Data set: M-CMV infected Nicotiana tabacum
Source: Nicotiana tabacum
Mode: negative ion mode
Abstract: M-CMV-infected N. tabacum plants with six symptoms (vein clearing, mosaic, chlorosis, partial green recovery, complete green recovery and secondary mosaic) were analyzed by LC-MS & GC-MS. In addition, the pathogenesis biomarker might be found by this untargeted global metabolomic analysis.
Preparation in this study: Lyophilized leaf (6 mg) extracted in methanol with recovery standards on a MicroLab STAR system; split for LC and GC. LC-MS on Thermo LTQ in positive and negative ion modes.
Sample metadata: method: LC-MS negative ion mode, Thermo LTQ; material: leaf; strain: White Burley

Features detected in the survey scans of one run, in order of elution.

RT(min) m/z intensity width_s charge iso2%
5.21 457.8 8.7e3 2 - -
5.21 343.3 8.6e3 2 - -
5.21 193.2 8.4e3 2 - -
5.21 395.3 8.1e3 2 1 -
5.22 633.1 2.6e4 2 1 -
5.23 319.3 8.4e3 2 1 -
5.25 621.1 2.5e5 2 1 8
5.25 222.4 8.7e3 2 - -
5.25 551.2 6.5e3 3 1 18
5.25 199.2 1.2e5 2 1 2
5.25 817.7 2.8e4 13 1 15
5.25 315.3 8.5e3 1 - -
5.28 295.3 7.6e4 3 - -
5.28 385.2 1.2e4 2 1 -
5.28 277.3 4.9e4 2 1 -
5.28 579.1 1.1e4 1 1 -
5.28 307.3 9.3e3 2 1 -
5.29 249.3 7.6e4 2 1 -
5.29 663.1 2.3e4 2 1 10
5.29 593.1 1.7e4 1 1 12
5.29 339.3 6.4e3 3 1 -
5.30 265.2 1.6e5 1 1 6
5.30 328.0 8.8e3 1 - -
5.30 329.2 7.9e3 2 1 -
5.30 928.7 6.7e3 2 - -
5.30 349.2 6.3e3 2 1 -
5.31 297.3 7.4e4 4 1 -
5.31 901.0 3.6e4 2 - -
5.31 299.4 2.2e4 2 1 -
5.31 358.8 2.0e4 2 1 -
5.31 321.2 1.6e4 2 - -
5.31 932.9 1.1e4 2 1 -
5.31 365.3 9.4e3 2 1 -
5.31 635.2 4.7e5 2 1 8
5.31 551.2 1.1e4 2 - -
5.31 355.2 7.8e3 6 - -
5.32 398.7 6.3e3 4 - -
5.32 238.4 6.3e3 2 - -
5.33 815.7 7.9e4 11 1 -
5.34 213.2 5.8e6 2 1 1
5.34 427.1 1.1e5 4 - -
5.34 913.4 1.8e4 11 1 -
5.34 259.1 1.2e4 2 - -
5.34 293.3 2.3e4 2 - -
5.35 299.3 3.1e4 2 1 -
5.35 593.2 2.3e4 2 1 -
5.36 677.1 3.6e4 2 1 11
5.36 311.3 1.6e5 2 1 8
5.36 309.3 1.4e4 2 - -
5.36 372.1 9.5e3 4 - -
5.36 613.5 7.3e3 2 1 21
5.36 395.1 6.6e3 3 - -
5.37 372.9 6.3e4 2 1 10
5.37 235.2 1.2e4 2 - -
5.37 577.5 1.1e4 3 1 -
5.38 269.3 1.5e4 2 - -
5.39 642.7 1.2e4 4 - -
5.39 421.4 7.2e3 2 - -
5.39 254.4 3.5e6 1 1 2
5.39 252.4 9.9e4 3 - -
5.39 509.4 9.7e4 1 1 -
5.39 507.7 2.2e4 1 - -
5.39 641.7 9.9e3 2 - -
5.39 353.4 9.4e3 2 - -
5.39 300.3 8.5e3 2 - -
5.39 351.3 6.3e3 3 - -
5.40 253.4 7.1e5 2 - -
5.40 508.5 3.7e4 1 - -
5.40 505.4 2.3e4 2 - -
5.40 251.4 1.3e4 2 - -
5.42 227.2 1.3e5 2 1 3
5.42 655.6 2.7e4 2 - -
5.42 635.0 1.6e4 3 - -
5.42 957.4 1.1e4 11 1 -
5.42 654.8 6.9e3 8 - -
5.42 277.3 2.7e5 2 1 3
5.42 221.3 8.7e3 2 - -
5.42 295.4 8.2e3 3 - -
5.43 325.4 2.3e5 2 1 8
5.43 387.0 8.5e4 2 1 10
5.43 656.7 2.2e4 3 - -
5.43 409.2 7.0e3 4 1 -
5.43 392.3 6.9e3 2 - -
5.44 669.6 3.2e4 3 1 21
5.44 753.4 1.1e4 14 1 -
5.44 672.9 6.3e3 2 - -
5.44 293.3 2.6e4 2 1 -
5.44 106.8 1.8e4 36 - -
5.44 386.4 1.0e4 3 - -
5.44 355.0 7.2e3 4 - -
5.45 926.7 9.6e3 10 1 -
5.45 321.4 9.2e3 3 1 -
5.46 485.3 2.3e4 2 1 -
5.46 92.3 1.2e4 7 - -
5.46 244.3 1.0e4 3 1 -
5.46 172.4 7.1e3 20 - -
5.46 775.1 6.7e3 3 - -
5.47 301.4 3.0e4 2 1 8
5.47 271.4 2.0e4 2 1 -
5.47 269.4 1.8e4 4 - -
5.47 433.4 1.7e4 3 1 -
5.47 270.5 1.1e4 2 - -
5.47 653.7 9.5e3 7 - -
5.47 752.4 8.7e3 12 - -
5.48 935.4 5.3e5 7 1 16
5.48 297.3 1.4e4 5 - -
5.48 507.5 1.1e4 3 - -
5.48 695.7 8.2e3 2 1 -
5.49 481.5 1.3e5 2 1 -
5.49 241.3 5.2e4 2 - -
5.49 924.7 4.5e4 10 1 -
5.49 242.3 1.8e4 3 - -
5.49 954.3 1.5e4 9 - -
5.49 392.8 1.2e4 11 - -
5.49 343.0 1.1e4 2 - -
5.49 909.5 8.5e3 4 - -
5.49 751.4 1.9e4 10 - -
5.50 279.3 1.7e5 2 1 -
5.50 339.4 1.0e5 2 1 8
5.50 400.9 4.1e4 2 1 -
5.50 670.7 1.3e4 3 - -
5.50 775.4 6.9e3 6 - -
5.51 923.7 6.8e4 10 - -
5.51 675.3 6.6e4 2 - -
5.51 645.7 2.3e4 18 - -
5.51 483.5 2.1e4 2 1 -
5.51 555.5 1.1e4 3 - -
5.51 495.4 9.7e3 2 1 27
5.51 400.3 9.7e3 3 - -
5.51 291.4 9.2e3 3 1 -
5.51 248.4 6.9e3 2 - -
5.51 613.4 6.5e3 2 - -
5.51 253.3 3.6e4 2 - -
5.51 691.5 2.2e4 4 1 -
5.51 923.0 1.7e4 6 - -
5.51 723.6 1.0e4 10 - -
5.51 750.6 7.2e3 7 - -
5.51 677.5 6.8e3 2 - -
5.52 205.3 4.9e4 2 1 -
5.53 459.6 9.9e3 9 - -
5.53 485.5 8.0e3 2 - -
5.54 345.4 4.0e5 50 1 8
5.54 331.4 3.3e5 21 1 8
5.54 305.2 3.1e5 2 1 3
5.54 759.7 4.2e4 49 - -
5.54 646.8 2.9e4 29 - -
5.54 652.8 1.6e4 9 - -
5.54 406.6 1.4e4 16 - -
5.54 392.4 1.1e4 3 - -
5.54 267.4 1.0e4 3 - -
5.55 675.4 1.2e5 2 1 8
5.55 483.4 2.2e4 2 1 -
5.55 489.4 9.1e3 2 1 -
5.55 409.4 6.3e3 2 1 -
5.56 286.5 4.8e4 1 1 -
5.56 773.4 1.7e4 6 1 -
5.56 683.6 1.6e4 4 1 -
5.56 285.5 1.1e4 2 - -
5.56 749.5 1.0e4 8 - -
5.57 301.3 1.0e4 3 1 -
5.57 473.5 4.1e5 2 1 6
5.57 534.8 2.1e5 1 1 4
5.57 917.6 2.0e4 2 1 -
5.57 511.1 1.7e4 1 - -
5.57 396.4 1.6e4 2 - -
5.57 875.7 1.0e4 45 1 -
5.57 818.8 9.3e3 3 - -
5.57 819.4 7.1e3 3 - -
5.57 941.5 6.4e3 23 - -
5.58 255.3 1.1e6 2 1 2
5.58 919.5 1.4e4 3 - -
5.58 804.6 1.3e4 4 - -
5.58 805.7 1.3e4 3 - -
5.58 509.5 1.1e4 2 - -
5.59 915.5 4.1e4 9 1 -
5.59 534.2 1.6e4 3 - -
5.59 513.2 4.2e4 2 1 -
5.59 747.6 1.2e4 9 1 -
5.59 887.3 1.0e4 11 - -
5.59 738.6 6.3e3 5 1 -
5.60 254.7 1.7e4 7 - -
5.60 495.4 1.0e4 3 1 -
5.61 953.7 1.5e4 6 1 -
5.62 281.4 2.8e5 2 1 -
5.62 843.7 9.4e3 5 1 -
5.62 485.6 1.2e4 2 - -
5.64 269.3 2.0e4 2 - -
5.64 741.2 7.4e3 3 1 -
5.65 833.7 9.7e4 6 1 13
5.65 831.7 6.6e4 6 1 -
5.65 513.2 4.5e4 2 1 8
5.65 349.2 4.0e4 3 1 7
5.65 348.5 1.6e4 3 - -
5.65 305.3 1.3e4 3 - -
5.65 367.5 1.1e4 4 1 -
5.65 953.0 8.3e3 4 - -
5.65 410.7 1.1e4 3 - -
5.65 381.0 1.1e4 2 - -
5.65 302.6 1.0e4 2 1 -
5.65 299.4 7.2e3 2 1 -
5.66 219.3 8.8e4 2 1 -
5.66 379.7 1.5e4 4 - -
5.66 397.3 1.2e4 3 - -
5.66 476.5 7.0e3 2 - -
5.67 336.5 1.4e5 3 1 5
5.67 411.8 8.1e4 4 1 4
5.67 398.0 3.3e4 4 - -
5.67 939.6 1.5e4 15 - -
5.67 380.0 1.3e4 4 - -
5.67 886.9 7.3e3 3 - -
5.67 412.0 6.8e4 5 1 4
5.67 411.2 3.8e4 4 - -
5.68 269.4 2.3e4 2 1 -
5.68 485.5 1.7e4 2 1 -
5.68 677.3 1.3e4 3 1 18
5.68 709.6 1.2e4 8 1 -
5.69 887.1 1.0e4 5 - -
5.69 839.7 6.5e4 4 1 19
5.69 400.0 1.6e4 4 - -
5.69 399.1 9.5e3 5 - -
5.70 777.4 1.2e4 9 1 -
5.72 499.5 3.3e4 2 1 -
5.72 887.6 7.0e3 2 - -
5.73 186.1 2.1e4 88 - -
5.73 406.8 8.1e3 4 - -
5.73 515.2 6.6e3 3 - -
5.74 653.6 1.6e4 2 1 21
5.74 339.5 1.0e4 3 1 -
5.74 712.0 6.3e3 2 - -
5.75 599.4 1.1e4 2 1 13
5.76 791.7 1.0e4 31 - -
5.76 525.5 6.7e3 2 - -
5.77 318.6 1.4e6 2 1 3
5.77 317.8 5.3e5 2 - -
5.77 637.5 4.4e4 4 1 -
5.77 636.7 1.8e4 2 - -
5.77 635.8 1.2e4 2 - -
5.77 764.6 8.7e3 2 - -
5.77 308.5 7.2e3 2 - -
5.77 637.7 2.4e4 2 1 -
5.77 676.4 2.1e4 2 1 14
5.77 873.7 2.1e4 45 - -
5.77 675.6 1.2e4 2 - -
5.77 649.8 1.0e4 6 1 -
5.77 765.6 8.6e3 4 1 -
5.77 315.4 8.0e3 5 - -
5.77 877.8 6.2e3 2 - -
5.78 923.5 1.5e4 5 - -
5.78 940.6 7.5e3 13 - -
5.79 561.6 1.7e4 8 - -
5.79 518.6 1.2e4 7 1 -
5.79 559.6 7.5e4 7 - -
5.79 648.8 1.5e4 25 - -
5.80 314.3 1.9e4 4 - -
5.80 642.1 1.8e4 4 1 -
5.80 790.7 1.1e4 45 - -
5.80 640.5 1.1e4 3 - -
5.80 923.0 8.3e3 5 - -
5.80 629.1 7.3e3 1 - -
5.80 667.3 6.9e3 5 - -
5.80 729.2 6.5e3 2 - -
5.81 283.4 1.0e6 5 1 2
5.81 641.1 5.3e4 2 1 8
5.81 562.6 6.9e3 5 1 -
5.81 329.3 6.5e3 6 - -
5.82 659.7 2.3e4 7 1 -
5.82 311.5 1.5e4 4 1 -
5.82 653.6 1.0e4 2 - -
5.82 445.5 1.6e5 50 1 14
5.82 428.9 5.7e4 3 - -
5.82 761.7 1.6e4 17 - -
5.82 621.8 8.7e3 6 - -
5.83 385.1 3.0e4 3 1 7
5.83 743.4 2.3e4 3 - -
5.83 428.3 1.9e4 4 - -
5.83 702.7 1.2e4 5 - -
5.83 372.9 6.7e3 3 - -
5.84 356.4 2.8e5 3 - -
5.84 714.5 8.3e4 3 - -
5.84 397.3 1.5e4 3 - -
5.84 671.2 1.3e4 4 - -
5.85 400.9 3.4e6 3 1 -
5.85 357.1 2.1e6 3 1 3
5.85 432.8 5.5e4 3 1 -
5.85 431.7 3.5e4 2 - -
5.85 355.5 3.0e4 3 - -
5.85 393.2 2.9e4 4 - -
5.85 418.3 2.6e4 4 - -
5.85 689.2 1.8e4 3 1 23
5.85 874.7 1.5e4 45 - -
5.85 430.0 1.4e4 3 - -
5.85 916.6 1.3e4 3 - -
5.85 803.0 1.1e4 4 1 -
5.85 395.3 8.9e3 3 - -
5.85 396.4 8.8e3 4 - -
5.85 415.3 7.1e3 2 - -
5.85 829.8 7.1e3 4 - -
5.85 688.5 6.8e3 6 - -
5.85 172.3 6.4e3 13 - -
5.85 715.2 7.7e5 2 1 11
5.85 135.0 2.1e5 3 1 -
5.85 91.0 1.7e5 3 - -
5.85 432.5 5.0e4 4 1 -
5.85 418.7 4.1e4 3 1 9
5.85 398.8 4.0e4 3 - -
5.85 744.9 3.0e4 4 - -
5.85 375.2 2.9e4 3 1 20
5.85 760.7 2.7e4 40 - -
5.85 703.2 2.4e4 4 1 -
5.85 421.1 7.2e3 3 - -
5.85 416.3 7.0e3 4 - -
5.85 109.0 6.4e3 6 - -
5.85 309.4 6.3e3 2 - -
5.86 417.7 2.1e4 4 - -
5.86 917.4 1.7e4 4 1 -
5.86 167.0 1.5e4 3 1 20
5.86 184.1 1.4e4 93 - -
5.86 420.1 1.3e4 3 - -
5.86 762.8 8.5e3 9 - -
5.86 672.3 6.9e3 3 - -
5.87 745.5 1.8e5 5 1 -
5.87 828.8 7.7e3 2 - -
5.87 373.3 9.7e3 24 - -
5.88 773.8 9.8e3 2 - -
5.88 855.7 8.7e3 4 1 -
5.89 513.3 1.1e4 4 1 -
5.89 773.1 6.3e3 2 - -
5.90 763.7 7.4e3 12 - -
5.92 789.6 1.9e4 44 - -
5.93 480.5 1.3e5 2 1 5
5.93 542.0 4.2e4 2 1 5
5.93 397.2 9.8e3 2 - -
5.93 353.0 7.8e3 3 - -
5.95 396.4 7.4e3 2 - -
5.98 599.4 2.5e4 2 1 -
5.98 873.1 6.4e3 3 - -
5.99 669.5 9.4e3 5 1 -
5.99 661.8 6.3e3 17 - -
6.00 353.3 7.2e3 3 - -
6.00 527.5 6.4e3 2 1 -
6.01 747.3 9.9e4 6 1 17
6.01 396.9 1.4e4 2 1 -
6.01 383.5 7.2e3 3 1 -
6.01 395.7 7.0e3 5 - -
6.03 907.4 2.6e4 4 1 -
6.04 95.0 7.8e3 129 - -
6.04 843.7 2.7e4 5 1 -
6.05 423.6 7.4e3 8 - -
6.07 562.7 8.6e3 11 - -
6.07 837.7 5.7e4 3 1 20
6.07 173.0 2.9e4 44 - -
6.08 517.6 2.1e4 23 - -
6.08 647.8 1.3e4 23 - -
6.08 777.5 8.9e3 5 1 -
6.09 671.6 4.3e4 5 1 15
6.09 750.6 7.9e3 13 - -
6.10 911.5 8.8e3 8 1 -
6.10 633.0 6.3e3 12 - -
6.11 254.6 8.1e3 5 - -
6.12 937.5 1.0e5 12 1 -
6.12 560.7 3.5e4 23 - -
6.12 620.8 1.5e4 22 - -
6.12 779.4 8.2e3 9 1 -
6.13 373.1 6.0e4 2 1 -
6.13 506.7 7.3e3 11 - -
6.13 329.1 4.0e4 2 1 -
6.13 718.8 2.4e4 17 - -
6.13 372.4 1.1e4 3 - -
6.13 744.6 7.3e3 6 - -
6.13 777.9 7.2e3 2 - -
6.14 693.6 1.0e5 4 1 15
6.15 311.4 1.5e4 3 1 -
6.16 719.6 6.1e4 6 1 12
6.16 936.8 2.1e4 9 - -
6.16 779.5 8.7e3 7 - -
6.16 741.5 6.8e4 4 1 25
6.18 936.6 1.2e4 4 - -
6.18 922.8 1.2e4 4 - -
6.19 737.6 1.7e4 7 1 19
6.19 941.6 6.4e3 13 1 -
6.22 179.0 5.7e4 101 - -
6.22 328.5 3.3e4 3 - -
6.22 106.3 9.8e3 5 - -
6.22 815.7 5.4e5 3 1 23
6.22 372.9 4.5e5 2 1 3
6.22 329.1 2.5e5 2 1 -
6.22 255.3 1.5e5 2 1 2
6.22 135.0 4.9e4 2 1 -
6.22 90.9 4.5e4 2 - -
6.22 913.4 2.5e4 4 - -
6.23 923.6 4.7e4 10 1 -
6.23 371.4 8.1e3 3 - -
6.24 923.0 1.1e4 2 - -
6.24 898.8 7.0e3 6 1 21
6.24 793.7 8.8e4 3 1 21
6.24 914.4 1.3e4 5 1 18
6.24 912.6 7.9e3 5 - -
6.27 144.9 4.5e4 11 - -
6.27 228.8 7.2e3 10 - -
6.44 92.3 1.2e4 15 - -
